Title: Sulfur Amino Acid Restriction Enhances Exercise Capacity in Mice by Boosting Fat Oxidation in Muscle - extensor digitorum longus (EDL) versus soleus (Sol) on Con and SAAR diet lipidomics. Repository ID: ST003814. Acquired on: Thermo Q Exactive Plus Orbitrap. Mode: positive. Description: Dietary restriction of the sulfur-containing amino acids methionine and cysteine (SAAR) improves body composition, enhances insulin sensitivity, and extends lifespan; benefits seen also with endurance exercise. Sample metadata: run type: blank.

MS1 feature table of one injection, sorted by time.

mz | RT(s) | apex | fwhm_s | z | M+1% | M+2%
738.427 | 415 | 7.9e4 | 51 | - | - | -
693.438 | 415 | 7.6e4 | 9 | - | - | -
656.399 | 415 | 7.5e4 | 20 | - | - | -
605.372 | 415 | 7.5e4 | 57 | - | - | -
281.211 | 415 | 7.4e4 | 20 | - | - | -
314.341 | 415 | 7.4e4 | 16 | - | - | -
579.356 | 415 | 7.4e4 | 38 | - | - | -
276.195 | 415 | 7.0e4 | 9 | - | - | -
776.478 | 415 | 6.6e4 | 20 | - | - | -
270.279 | 416 | 1.1e5 | 16 | - | - | -
644.399 | 416 | 1.0e5 | 72 | - | - | -
618.421 | 416 | 9.5e4 | 89 | - | - | -
607.388 | 416 | 8.9e4 | 44 | - | - | -
748.446 | 416 | 8.8e4 | 70 | - | - | -
516.389 | 416 | 8.8e4 | 80 | - | - | -
692.385 | 416 | 8.2e4 | 63 | - | - | -
644.436 | 416 | 8.1e4 | 64 | - | - | -
266.084 | 416 | 7.9e4 | 16 | - | - | -
498.378 | 416 | 7.6e4 | 55 | - | - | -
348.325 | 416 | 7.4e4 | 23 | - | - | -
503.340 | 416 | 7.4e4 | 19 | - | - | -
746.468 | 416 | 7.2e4 | 41 | - | - | -
750.462 | 416 | 6.8e4 | 47 | - | - | -
602.425 | 416 | 6.0e4 | 13 | - | - | -
632.399 | 418 | 1.9e5 | 67 | - | - | -
679.459 | 418 | 1.8e5 | 13 | - | - | -
331.299 | 418 | 1.7e5 | 23 | - | - | -
269.174 | 418 | 1.3e5 | 17 | - | - | -
263.164 | 418 | 1.2e5 | 28 | - | - | -
632.457 | 418 | 1.2e5 | 14 | - | - | -
265.216 | 418 | 1.1e5 | 39 | - | - | -
420.237 | 418 | 1.1e5 | 16 | - | - | -
586.415 | 418 | 9.4e4 | 17 | - | - | -
720.452 | 418 | 8.7e4 | 63 | - | - | -
762.462 | 418 | 8.6e4 | 72 | - | - | -
718.530 | 418 | 8.5e4 | 16 | - | - | -
256.263 | 418 | 8.5e4 | 45 | - | - | -
323.221 | 418 | 8.5e4 | 17 | - | - | -
589.377 | 418 | 8.0e4 | 47 | - | - | -
592.405 | 418 | 7.5e4 | 75 | - | - | -
656.436 | 418 | 6.1e4 | 22 | - | - | -
602.389 | 419 | 1.4e5 | 85 | - | - | -
459.488 | 419 | 1.3e5 | 7 | - | - | -
301.284 | 419 | 1.2e5 | 12 | - | - | -
311.185 | 419 | 1.2e5 | 37 | - | - | -
252.229 | 419 | 1.0e5 | 13 | - | - | -
588.431 | 419 | 8.8e4 | 13 | - | - | -
640.462 | 419 | 8.3e4 | 7 | - | - | -
678.441 | 419 | 7.5e4 | 41 | - | - | -
442.315 | 420 | 1.6e5 | 76 | - | - | -
544.384 | 420 | 1.3e5 | 83 | - | - | -
692.421 | 420 | 1.2e5 | 72 | - | - | -
730.530 | 420 | 1.2e5 | 13 | - | - | -
586.394 | 420 | 1.0e5 | 84 | - | - | -
459.183 | 420 | 9.5e4 | 17 | - | - | -
562.394 | 420 | 8.3e4 | 78 | - | - | -
597.439 | 420 | 8.1e4 | 7 | - | - | -
426.320 | 420 | 7.6e4 | 16 | - | - | -
506.310 | 420 | 7.5e4 | 9 | - | - | -
642.420 | 420 | 6.8e4 | 22 | - | - | -
665.393 | 420 | 6.7e4 | 14 | - | - | -
398.289 | 420 | 6.6e4 | 25 | - | - | -
584.436 | 420 | 6.3e4 | 19 | - | - | -
478.337 | 420 | 6.0e4 | 28 | - | - | -
462.342 | 420 | 5.8e4 | 36 | - | - | -
295.190 | 422 | 1.9e5 | 26 | - | - | -
574.394 | 422 | 1.4e5 | 87 | - | - | -
483.234 | 422 | 1.3e5 | 16 | - | - | -
456.368 | 422 | 1.2e5 | 54 | - | - | -
544.405 | 422 | 9.5e4 | 12 | - | - | -
881.590 | 422 | 8.4e4 | 10 | - | - | -
526.373 | 422 | 6.8e4 | 50 | - | - | -
644.457 | 423 | 1.5e5 | 20 | - | - | -
315.122 | 423 | 1.1e5 | 7 | - | - | -
353.078 | 423 | 1.1e5 | 7 | - | - | -
263.200 | 423 | 6.8e4 | 23 | - | - | -
860.079 | 423 | 6.6e4 | 6 | - | - | -
664.353 | 423 | 5.9e4 | 10 | - | - | -
425.252 | 423 | 5.2e4 | 12 | - | - | -
608.327 | 425 | 1.9e5 | 20 | - | - | -
664.389 | 425 | 1.7e5 | 72 | - | - | -
630.477 | 425 | 1.1e5 | 29 | - | - | -
441.154 | 425 | 1.1e5 | 20 | - | - | -
542.425 | 425 | 9.9e4 | 25 | - | - | -
630.421 | 425 | 9.7e4 | 78 | - | - | -
442.352 | 425 | 9.4e4 | 67 | - | - | -
837.564 | 425 | 8.8e4 | 7 | - | - | -
570.399 | 425 | 8.0e4 | 61 | - | - | -
441.283 | 425 | 6.9e4 | 16 | - | - | -
440.336 | 425 | 6.2e4 | 10 | - | - | -
291.194 | 425 | 5.4e4 | 12 | - | - | -
500.358 | 426 | 1.3e5 | 89 | - | - | -
320.206 | 426 | 1.1e5 | 9 | - | - | -
671.787 | 426 | 1.0e5 | 13 | 3 | 101 | -
379.130 | 426 | 9.3e4 | 13 | - | - | -
383.278 | 426 | 9.0e4 | 12 | - | - | -
734.525 | 426 | 8.9e4 | 12 | - | - | -
337.273 | 426 | 7.0e4 | 6 | - | - | -
815.551 | 426 | 7.0e4 | 9 | 2 | 95 | -
467.261 | 426 | 5.8e4 | 14 | - | - | -
272.258 | 428 | 1.9e5 | 20 | - | - | -
504.352 | 428 | 1.3e5 | 103 | - | - | -
514.373 | 428 | 1.2e5 | 79 | - | - | -
794.449 | 428 | 1.1e5 | 25 | - | - | -
463.136 | 428 | 9.5e4 | 16 | - | - | -
614.425 | 428 | 8.1e4 | 70 | - | - | -
686.796 | 428 | 7.8e4 | 9 | - | - | -
764.479 | 428 | 7.2e4 | 12 | - | - | -
513.339 | 428 | 7.2e4 | 7 | - | - | -
456.352 | 428 | 7.2e4 | 9 | - | - | -
396.174 | 428 | 6.4e4 | 10 | - | - | -
780.437 | 428 | 6.4e4 | 13 | - | - | -
385.221 | 428 | 5.2e4 | 10 | - | - | -
627.761 | 429 | 1.9e5 | 15 | 3 | 87 | -
690.499 | 429 | 1.8e5 | 17 | 1 | 39 | -
440.279 | 429 | 1.8e5 | 15 | - | - | -
572.379 | 429 | 1.8e5 | 78 | 1 | 33 | -
954.637 | 429 | 1.7e5 | 15 | 2 | 99 | -
317.171 | 429 | 1.7e5 | 17 | - | - | -
365.277 | 429 | 1.6e5 | 12 | - | - | -
642.771 | 429 | 1.4e5 | 15 | 3 | 79 | -
345.274 | 429 | 1.3e5 | 13 | - | - | -
657.112 | 429 | 1.2e5 | 15 | 3 | 109 | -
976.650 | 429 | 1.1e5 | 16 | 2 | 103 | -
558.400 | 429 | 1.1e5 | 67 | - | - | -
428.336 | 429 | 1.1e5 | 67 | - | - | -
542.405 | 429 | 8.1e4 | 61 | - | - | -
672.431 | 429 | 8.0e4 | 64 | - | - | -
360.327 | 429 | 7.0e4 | 10 | - | - | -
598.394 | 429 | 6.1e4 | 12 | - | - | -
526.410 | 429 | 5.6e4 | 66 | - | - | -
394.177 | 431 | 2.0e5 | 17 | - | - | -
482.368 | 431 | 1.8e5 | 19 | - | - | -
660.431 | 431 | 1.0e5 | 83 | - | - | -
469.313 | 431 | 8.5e4 | 12 | - | - | -
307.247 | 431 | 7.4e4 | 16 | - | - | -
584.415 | 431 | 6.7e4 | 72 | - | - | -
598.411 | 432 | 1.7e5 | 16 | 3 | 82 | -
613.086 | 432 | 1.6e5 | 16 | 3 | 103 | -
256.299 | 432 | 1.4e5 | 10 | - | - | -
486.378 | 432 | 9.0e4 | 88 | - | - | -
448.362 | 432 | 8.2e4 | 9 | - | - | -
299.161 | 432 | 7.1e4 | 7 | - | - | -
642.436 | 433 | 1.5e5 | 15 | - | - | -
279.192 | 433 | 1.4e5 | 12 | - | - | -
556.384 | 433 | 1.3e5 | 83 | - | - | -
354.284 | 433 | 1.3e5 | 19 | - | - | -
370.331 | 433 | 8.0e4 | 6 | - | - | -
572.415 | 433 | 7.8e4 | 55 | - | - | -
323.258 | 433 | 6.3e4 | 40 | - | - | -
502.410 | 433 | 6.2e4 | 22 | - | - | -
402.321 | 433 | 6.2e4 | 37 | - | - | -
450.306 | 433 | 5.9e4 | 29 | - | - | -
425.287 | 433 | 5.6e4 | 9 | - | - | -
338.302 | 433 | 5.6e4 | 6 | - | - | -
792.473 | 433 | 5.3e4 | 9 | - | - | -
526.280 | 435 | 1.9e5 | 10 | 1 | 39 | -
569.060 | 435 | 1.5e5 | 9 | 3 | 83 | -
583.735 | 435 | 1.4e5 | 16 | 3 | 102 | -
716.515 | 435 | 1.3e5 | 13 | - | - | -
528.389 | 435 | 1.0e5 | 64 | - | - | -
437.373 | 435 | 9.7e4 | 6 | - | - | -
404.336 | 435 | 9.7e4 | 10 | - | - | -
484.363 | 435 | 9.1e4 | 60 | - | - | -
376.305 | 435 | 9.0e4 | 10 | - | - | -
632.436 | 435 | 6.9e4 | 63 | - | - | -
531.235 | 435 | 6.6e4 | 6 | - | - | -
688.463 | 435 | 6.1e4 | 42 | - | - | -
343.131 | 435 | 5.5e4 | 10 | - | - | -
734.468 | 435 | 5.4e4 | 19 | - | - | -
488.234 | 436 | 1.1e5 | 10 | - | - | -
600.410 | 436 | 9.4e4 | 85 | - | - | -
377.166 | 436 | 9.0e4 | 9 | - | - | -
458.383 | 436 | 8.9e4 | 18 | - | - | -
554.384 | 436 | 8.6e4 | 13 | 3 | 101 | -
268.263 | 436 | 7.7e4 | 9 | - | - | -
539.709 | 436 | 7.4e4 | 9 | - | - | -
444.368 | 436 | 7.3e4 | 47 | - | - | -
416.336 | 436 | 7.2e4 | 45 | - | - | -
386.326 | 436 | 7.0e4 | 35 | - | - | -
365.268 | 436 | 6.5e4 | 10 | - | - | -
586.431 | 436 | 6.3e4 | 69 | - | - | -
756.520 | 438 | 1.9e5 | 16 | 2 | 78 | -
472.363 | 438 | 1.1e5 | 88 | - | - | -
588.410 | 438 | 9.8e4 | 83 | - | - | -
313.321 | 438 | 9.3e4 | 10 | - | - | -
299.305 | 438 | 7.6e4 | 6 | - | - | -
335.219 | 438 | 7.2e4 | 29 | - | - | -
380.300 | 438 | 6.8e4 | 10 | - | - | -
540.316 | 438 | 6.8e4 | 6 | - | - | -
530.405 | 438 | 6.8e4 | 71 | - | - | -
384.310 | 438 | 6.7e4 | 32 | - | - | -
472.399 | 438 | 5.6e4 | 71 | - | - | -
570.436 | 438 | 5.1e4 | 77 | - | - | -
724.450 | 439 | 8.2e4 | 9 | - | - | -
792.567 | 439 | 7.3e4 | 7 | - | - | -
704.457 | 439 | 6.7e4 | 72 | - | - | -
307.187 | 439 | 6.4e4 | 65 | - | - | -
556.420 | 439 | 6.4e4 | 38 | - | - | -
446.347 | 439 | 5.1e4 | 23 | - | - | -
